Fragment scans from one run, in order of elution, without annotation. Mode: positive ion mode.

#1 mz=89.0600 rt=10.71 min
79.9100/17
72.0806/27
72.0442/100
70.0650/42

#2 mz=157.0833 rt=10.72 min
157.0833/93
121.1012/5
116.1069/6
116.0705/24
115.9639/100
102.0909/11
93.0692/5
88.0754/10
81.0700/5
75.0258/19
74.9374/10
72.9956/5
69.0697/11
59.0491/10

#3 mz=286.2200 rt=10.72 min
254.0888/6
253.0853/12
226.0940/4
225.0905/10
221.0593/5
212.0782/5
211.0748/17
210.0671/3
193.0855/13
191.0696/5
168.0733/20
167.0699/100
161.0594/4
154.0621/4
137.0595/14
133.0645/6
131.0489/5
107.0490/4

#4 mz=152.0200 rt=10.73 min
138.9798/13
138.0310/23
135.1014/31
133.9749/10
125.0596/100
123.0440/11
117.9592/15
117.0908/16
115.9640/51
113.9636/22
100.0139/14
97.0647/24
93.0333/9
89.0596/42
88.0042/26
85.0282/16
78.9989/29
73.0647/79

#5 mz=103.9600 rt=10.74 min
95.0490/48
80.0255/7
79.0540/100
77.0384/18
60.0445/7
58.0652/8

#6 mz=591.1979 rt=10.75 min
585.2498/1
308.0969/4
307.0934/68
278.0869/1
277.0825/41
276.0752/100
275.0645/1
261.0535/1
189.0521/10
161.0596/5
134.0680/2
133.0645/22

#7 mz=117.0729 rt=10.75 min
117.0698/71
115.0543/23
100.1121/13
95.0488/20
93.0365/6
91.0539/4
89.0596/25
88.0756/32
77.0384/4
76.0253/5
75.0260/100
74.0962/6
73.0645/5
72.0806/13
72.0442/4
70.0650/16
59.0493/39
58.0651/5

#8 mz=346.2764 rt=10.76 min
318.2445/1
305.2310/2
304.2296/19
287.2221/7
286.2191/67
260.2404/2
242.2294/4
230.2110/4
117.0728/15
116.0527/1
93.0366/7
89.0416/3
76.0255/2
75.0260/100
57.0701/1

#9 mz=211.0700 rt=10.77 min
195.1220/11
192.0739/16
183.0800/91
178.0579/11
171.0985/11
165.0683/9
155.0845/13
149.0596/100
141.0543/7
128.9503/14
116.0614/13
105.0333/34
89.0594/9
86.9175/6
78.9289/6
70.9195/6
67.9151/7
59.0492/9

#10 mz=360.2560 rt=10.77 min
292.0676/4
286.2186/13
274.2202/7
256.2078/40
245.2285/3
183.1741/5
182.1903/13
163.0753/17
131.0521/7
118.0318/24
117.0728/7
115.0566/5
105.0332/4
95.0851/3
93.0362/7
92.0522/3
77.0050/4
75.0259/100

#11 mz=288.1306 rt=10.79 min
257.0804/13
255.0648/10
239.0695/7
211.0751/7
209.0594/12
200.0416/10
199.0384/35
194.0888/20
193.0856/100
183.0796/6
168.0733/16
167.0699/81
162.0630/8
161.0594/40
153.0543/7
134.0678/7
133.0645/90
105.0697/21

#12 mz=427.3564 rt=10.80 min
427.3578/11
342.6606/2
253.0857/100
227.0696/7
223.0047/3
189.0541/3
123.8522/2
121.1016/2
97.1011/4
83.0855/17
81.0699/4
75.0261/4
69.0699/3
57.0704/2
55.0545/8

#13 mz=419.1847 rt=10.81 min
293.1165/6
285.1113/7
267.1006/9
253.0856/13
205.0855/39
199.0751/6
193.0857/5
191.0697/10
187.0751/5
173.0599/6
171.0801/4
167.0699/85
145.0644/11
134.0675/4
133.0646/100
121.0646/14
119.0490/8
107.0489/48

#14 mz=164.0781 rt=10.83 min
164.0786/64
147.0440/26
145.0643/11
137.0214/6
136.0837/8
135.0802/82
133.0286/7
131.0489/12
123.0440/7
108.0523/9
107.0489/100
105.0699/25
105.0335/43
103.0540/24
89.0596/30
82.0135/7
57.0699/11
55.0543/8

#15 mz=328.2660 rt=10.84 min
304.2293/6
287.2215/3
286.2190/16
242.2299/2
211.0762/1
117.0728/13
116.0523/1
98.9840/5
93.0365/8
89.0414/4
76.0294/1
76.0255/3
75.0259/100

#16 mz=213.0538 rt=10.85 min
213.0546/100
185.0598/11
171.0990/6
170.0571/7
167.0703/23
165.0548/9
163.0395/8
157.0651/14
149.1741/6
135.1161/7
131.9297/51
125.0595/29
113.9640/6
109.1010/6
97.1011/6
81.0697/6
81.0331/6
55.0544/7

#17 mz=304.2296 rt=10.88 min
304.2296/42
287.2219/11
286.2190/100
260.2395/4
242.2292/8
199.0386/8
193.0855/3
167.0701/2
162.0623/1
161.0595/25
134.0678/6
133.0646/92
111.1166/2
105.0697/10
93.0365/2
75.0259/19
57.0699/2

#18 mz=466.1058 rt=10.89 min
268.0973/10
254.0906/5
253.0873/100
252.1016/75
234.0279/4
162.0090/5
137.9772/4
59.0323/4
55.0089/4
50.9846/3

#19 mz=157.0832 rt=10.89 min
157.0834/100
116.1063/3
116.0704/4
115.9639/52
113.9633/4
111.0800/3
102.0913/6
97.9532/4
97.0645/4
88.0756/3
75.0258/14
74.9373/13
69.0698/3
59.0494/4
57.8942/2
55.0541/2

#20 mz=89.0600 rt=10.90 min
72.0804/25
72.0442/100
70.0651/51

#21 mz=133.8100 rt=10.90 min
131.0491/1
115.0539/3
106.0731/14
105.0697/100
103.0541/5
91.0542/1
79.0541/7
77.0384/2

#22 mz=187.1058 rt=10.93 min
187.1064/24
173.0832/15
169.1582/3
168.1017/13
166.0935/3
145.0589/36
123.9642/3
119.9751/4
105.9533/13
103.9554/5
102.0367/4
101.9640/5
95.0320/5
77.0218/6
75.0259/38
69.0446/100
67.0540/3
57.0699/4

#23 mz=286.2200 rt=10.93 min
255.1006/9
255.0648/8
254.0887/8
253.0852/18
225.0907/13
211.0746/10
209.0594/7
199.0386/62
193.0856/80
191.0697/11
168.0732/11
167.0700/100
161.0593/20
154.0622/24
137.0593/9
133.0646/30
131.0490/15
105.0697/9

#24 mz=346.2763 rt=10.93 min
318.2448/1
305.2317/3
304.2296/16
287.2218/7
286.2190/69
260.2391/2
242.2290/5
230.2111/4
117.0728/16
93.0365/5
89.0414/2
76.0255/2
75.0259/100
57.0700/1

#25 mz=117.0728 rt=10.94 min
117.0694/17
115.0541/5
100.1120/4
95.0489/9
93.0365/5
92.0521/3
89.0593/13
88.0755/22
77.0384/5
77.0226/3
76.0254/4
75.0259/100
74.0963/3
73.0649/3
72.0805/8
70.0649/10
59.0493/22
58.0652/5

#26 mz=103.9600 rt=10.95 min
95.0489/51
79.0541/100
77.0384/29
60.0807/6
60.0445/7
57.0598/6

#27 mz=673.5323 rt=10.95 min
369.2064/2
328.2644/7
304.2311/7
286.2197/16
177.1340/2
149.1948/2
117.0728/27
93.0365/3
89.0416/2
75.0260/100

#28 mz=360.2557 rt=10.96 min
286.2199/24
274.2196/8
256.2087/69
200.2004/5
183.1755/5
182.1908/9
163.0752/16
136.0426/5
131.0520/19
118.0318/41
117.0727/7
116.0524/5
115.0569/5
105.0335/6
93.0365/7
92.0524/6
77.0051/7
75.0260/100

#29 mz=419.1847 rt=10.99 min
293.1168/5
285.1116/7
267.1004/8
253.0850/12
205.0855/35
199.0748/6
193.0855/8
191.0697/8
173.0598/7
167.0700/92
145.0647/13
134.0678/6
133.0645/100
131.0488/4
121.0646/15
119.0490/6
107.0489/47
105.0698/6

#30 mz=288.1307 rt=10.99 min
257.0808/6
255.0653/8
241.0851/6
209.0594/11
200.0419/11
199.0388/46
194.0892/22
193.0858/100
171.0440/6
168.0736/13
167.0701/74
162.0631/7
161.0596/36
153.0546/7
137.0598/6
134.0679/7
133.0646/57
105.0698/16

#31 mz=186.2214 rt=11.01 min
186.2211/30
171.0751/4
168.1018/23
167.0995/56
145.0591/35
144.9819/4
144.0657/4
143.0635/29
121.9661/4
119.9749/5
103.9557/26
101.9643/5
95.0852/4
77.0218/6
75.0260/44
71.0852/5
69.0447/100
57.0701/10

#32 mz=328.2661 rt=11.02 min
304.2295/7
287.2215/2
286.2193/18
242.2290/2
117.0729/14
116.0527/1
107.0522/1
98.9840/3
93.0365/8
89.0416/4
76.0255/3
75.0260/100

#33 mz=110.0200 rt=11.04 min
90.9475/15
88.0040/17
87.0039/76
82.9963/23
81.0334/15
78.9987/13
77.9987/100
72.9370/82
71.9403/10
69.0696/11
68.9935/15
67.0542/14
58.0100/9
56.9548/8
50.9983/8

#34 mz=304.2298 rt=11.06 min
304.2297/45
287.2216/11
286.2191/100
260.2410/4
242.2297/8
199.0388/3
193.0853/2
171.0436/2
162.0624/2
161.0595/23
134.0679/5
133.0646/77
121.0638/3
105.0697/6
93.0358/2
75.0252/22
69.0691/2
57.0694/2

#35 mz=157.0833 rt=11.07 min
157.0833/100
121.1004/4
116.0704/3
115.9637/47
115.0535/3
111.0275/2
102.0912/5
97.0645/3
93.0695/3
88.0758/3
75.0258/15
74.9374/14
69.0697/4
59.0492/3

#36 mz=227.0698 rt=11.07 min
227.0696/100
209.0807/10
199.0755/16
186.2211/33
181.0491/29
167.0698/10
155.0701/21
145.9544/12
143.9584/24
140.0465/24
119.9749/5
117.9794/16
115.9636/5
114.9557/5
101.9642/10
100.9567/4
99.9689/33
98.9614/4

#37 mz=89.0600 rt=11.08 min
79.9774/18
72.0809/25
72.0441/100
70.0650/42

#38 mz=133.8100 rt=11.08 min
115.0540/2
106.0730/14
105.0697/100
103.0541/5
79.0541/8

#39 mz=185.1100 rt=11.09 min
185.1103/29
169.0790/6
168.1014/7
167.0995/100
144.9819/7
143.9586/2
143.0634/51
121.9659/3
117.9800/2
114.9557/2
107.0854/2
103.9553/11
99.9689/9
93.0365/2
89.0417/2
75.0260/21
69.0698/1
69.0447/19

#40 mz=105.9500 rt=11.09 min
104.0575/8
103.0542/64
95.0490/47
80.0575/9
79.0541/100
77.0384/12

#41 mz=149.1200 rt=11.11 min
132.0524/4
131.0491/48
122.0680/9
121.0647/100
121.0287/8
107.0489/4
105.0332/5
104.0574/2
103.0542/33
94.0728/2
93.0699/21
91.0541/9
81.0698/13
77.0384/2
73.0647/54
68.9972/12
59.0493/29
55.0180/2

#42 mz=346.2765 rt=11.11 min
318.2439/1
305.2323/2
304.2296/19
287.2216/6
286.2191/66
260.2398/2
242.2295/5
230.2110/4
117.0728/14
93.0365/6
89.0416/3
76.0255/2
75.0260/100

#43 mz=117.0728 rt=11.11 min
117.0698/15
115.0541/2
107.0517/2
95.0489/11
93.0364/10
89.0593/13
88.0757/15
77.0384/8
77.0227/2
76.0253/9
75.0259/100
74.0961/3
72.0805/8
72.0442/3
70.0649/10
62.9898/2
59.0493/17
58.0652/4

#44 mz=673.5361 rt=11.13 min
474.1508/1
471.5138/1
445.2477/1
328.2660/9
304.2294/9
287.2224/2
286.2197/21
117.0729/33
93.0366/7
89.0417/2
76.0256/1
75.0260/100

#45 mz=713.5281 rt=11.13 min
369.2629/11
368.2578/100
262.2527/12
137.0043/2
117.0286/2
105.9783/2
68.0155/2

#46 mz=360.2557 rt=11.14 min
341.6503/3
304.2307/4
286.2198/10
274.2192/3
256.2085/38
238.9868/3
183.1743/4
182.1900/4
164.0782/4
163.0750/100
159.0439/5
131.0523/13
118.0319/21
117.0729/4
115.0572/9
105.0333/42
93.0367/5
75.0260/62

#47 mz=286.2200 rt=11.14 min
286.2189/9
255.1008/8
255.0648/15
254.0887/11
253.0855/21
241.0851/8
225.0906/17
211.0750/10
209.0594/10
199.0387/27
193.0856/100
191.0700/15
167.0700/90
161.0594/24
154.0621/31
133.0646/38
131.0489/19
105.0697/10

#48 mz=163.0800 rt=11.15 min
148.0518/5
145.0647/17
135.0803/98
135.0436/3
133.0647/6
131.0492/23
123.0440/6
117.0698/4
107.0491/100
105.0696/16
105.0334/78
103.0545/19
93.0697/4
89.0596/21
82.0136/4
73.0643/3
57.0699/13
55.0543/5

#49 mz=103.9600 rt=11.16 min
95.0492/70
80.0322/9
79.0541/100
77.0383/48
62.9289/8
60.0809/9
60.0442/13
51.0264/7

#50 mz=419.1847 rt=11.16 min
293.1166/3
285.1126/8
267.1016/8
253.0855/10
213.0911/3
205.0854/33
199.0755/5
193.0862/6
191.0695/8
173.0599/6
171.0804/2
167.0700/86
145.0644/10
134.0685/5
133.0646/100
121.0650/15
119.0491/7
107.0490/44

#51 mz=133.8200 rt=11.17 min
115.0540/3
106.0730/13
105.0697/100
103.0541/6
79.0541/6
77.0384/2

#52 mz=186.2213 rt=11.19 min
186.2214/27
169.0966/4
169.0795/3
168.1020/19
167.0996/46
145.0589/35
144.0655/4
143.0631/28
121.9660/4
116.9513/2
103.9553/12
101.9645/7
95.0321/2
93.0700/3
77.0216/8
75.0260/54
69.0447/100
57.0699/10

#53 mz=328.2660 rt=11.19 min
304.2296/6
287.2222/3
286.2189/15
242.2290/2
117.0728/13
107.0522/1
98.9840/3
93.0366/8
89.0416/3
76.0255/3
75.0259/100

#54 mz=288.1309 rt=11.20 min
257.0811/5
255.0653/13
213.0547/6
211.0750/7
209.0596/14
199.0383/19
194.0892/18
193.0858/100
168.0734/15
167.0701/81
162.0633/6
161.0596/39
153.0549/7
137.0595/8
134.0681/9
133.0646/55
107.0491/5
105.0696/17

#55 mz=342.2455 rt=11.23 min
331.7186/6
301.1394/45
249.0898/5
163.0753/28
153.0546/6
117.0721/21
105.0331/27
80.0629/4
75.0260/100

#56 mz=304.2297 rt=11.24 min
304.2294/46
287.2212/9
286.2189/100
260.2399/4
242.2290/8
197.0589/2
167.0693/1
161.0594/15
134.0676/3
133.0645/59
105.0696/5
93.0364/3
75.0259/23
69.0693/2
57.0695/2

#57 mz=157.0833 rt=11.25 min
157.0833/100
116.0703/4
115.9639/46
111.1168/3
102.0907/4
97.0646/5
93.0698/3
81.0701/3
75.0260/21
74.9373/11
69.0697/5
68.9973/2

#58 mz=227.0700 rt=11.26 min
227.0698/100
209.0806/7
199.0752/16
186.2214/47
181.0495/32
167.0701/13
155.0701/23
145.9543/18
143.9580/20
140.0465/21
139.9879/5
119.9751/6
117.9795/14
115.9642/5
114.9562/5
101.9646/15
99.9690/23
98.9612/12

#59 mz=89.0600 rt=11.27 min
72.0806/30
72.0441/100
70.0649/40

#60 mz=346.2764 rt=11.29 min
318.2457/1
305.2333/2
304.2297/16
287.2216/7
286.2192/63
260.2403/2
242.2295/4
230.2112/4
117.0729/14
93.0366/5
89.0416/3
76.0295/1
76.0255/2
75.0260/100
57.0700/1

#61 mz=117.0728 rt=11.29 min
117.0701/5
99.0443/3
95.0487/3
93.0364/4
89.0596/15
89.0417/2
88.0754/16
77.0227/3
76.0256/5
75.0260/100
74.0963/4
72.0807/4
70.0652/4
59.0492/16
58.0652/3

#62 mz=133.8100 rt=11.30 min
115.0540/3
106.0731/12
105.0697/100
103.0536/5
79.0540/8
77.0384/2

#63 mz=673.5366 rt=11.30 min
511.1605/1
360.2381/2
328.2670/11
312.2250/1
304.2297/9
286.2194/21
117.0729/33
93.0363/6
89.0415/2
76.0253/1
75.0260/100

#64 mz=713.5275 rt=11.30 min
474.3040/2
369.2616/11
368.2580/100
262.2529/12
191.0929/2
93.0234/1
75.0258/2
63.0548/1

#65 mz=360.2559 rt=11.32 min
304.2303/7
286.2194/21
256.2086/48
246.2511/5
182.1909/6
163.0745/33
142.9053/5
131.0520/24
118.0317/28
115.0571/10
105.0333/10
95.0854/5
81.0698/6
77.0052/9
75.0260/100

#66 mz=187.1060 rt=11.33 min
187.1065/31
173.0821/2
169.0959/4
168.1020/14
145.0589/37
105.9538/5
103.9553/4
101.9643/5
101.8639/2
100.9037/2
95.0321/11
77.0219/6
75.0259/45
71.0852/3
69.0447/100
57.0700/4
55.9178/2

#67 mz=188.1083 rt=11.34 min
188.1078/15
173.0834/12
147.9307/13
146.9795/4
145.0590/36
106.9042/14
105.9536/14
77.0219/5
75.0260/41
70.0479/3
69.0447/100

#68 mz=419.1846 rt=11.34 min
285.1126/9
267.1013/8
253.0851/9
205.0856/33
199.0755/7
193.0859/8
191.0702/7
173.0600/7
167.0701/84
149.0232/4
145.0645/11
133.0647/100
121.0647/11
119.0491/6
107.0491/44
105.0698/3
75.0258/8
74.0964/6

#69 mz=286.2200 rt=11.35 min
286.2192/20
255.0649/27
254.0892/21
253.0858/43
241.0857/13
225.0905/30
211.0746/16
209.0597/19
199.0393/19
193.0858/100
191.0700/30
167.0701/99
161.0596/25
154.0622/37
133.0646/43
131.0490/30
105.0699/14
75.0260/14

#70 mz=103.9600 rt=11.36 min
95.0489/70
79.0541/100
77.0384/28
60.0810/17
60.0444/12

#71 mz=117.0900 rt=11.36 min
117.0908/11
95.0487/3
93.0362/11
89.0594/15
89.0413/5
88.0753/11
77.0382/3
77.0223/5
76.0252/11
75.9661/2
75.0259/100
73.0645/4
72.0806/4
72.0441/4
70.0650/3
64.0937/2
59.0492/22

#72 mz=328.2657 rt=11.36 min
305.2332/1
304.2298/6
287.2219/2
286.2192/15
242.2289/2
117.0729/12
116.0525/1
107.0524/1
98.9841/2
93.0366/8
89.0416/3
76.0295/1
76.0255/3
75.0260/100

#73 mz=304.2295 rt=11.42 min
304.2297/48
287.2217/12
286.2192/100
260.2401/5
242.2296/8
209.0437/2
197.0591/1
161.0594/9
134.0678/2
133.0647/31
118.0312/1
105.0698/3
93.0365/3
89.0410/1
75.0260/24
71.0849/1
69.0694/1
57.0696/2

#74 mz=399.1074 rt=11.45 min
381.1001/10
363.0862/11
344.0275/7
335.0903/56
317.0794/9
307.0949/46
291.1002/11
253.0856/100
249.0890/10
247.0754/11
185.9075/6
166.0414/5
124.1129/5
106.0903/6
69.9727/5

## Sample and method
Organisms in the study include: Bacteria, Fungi
Acquired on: Q Exactive Plus
Extract: 50% methanol soak
Method: reverse phase LC-MS/MS, Q Exactive Plus
Material: wood shavings extract
Title: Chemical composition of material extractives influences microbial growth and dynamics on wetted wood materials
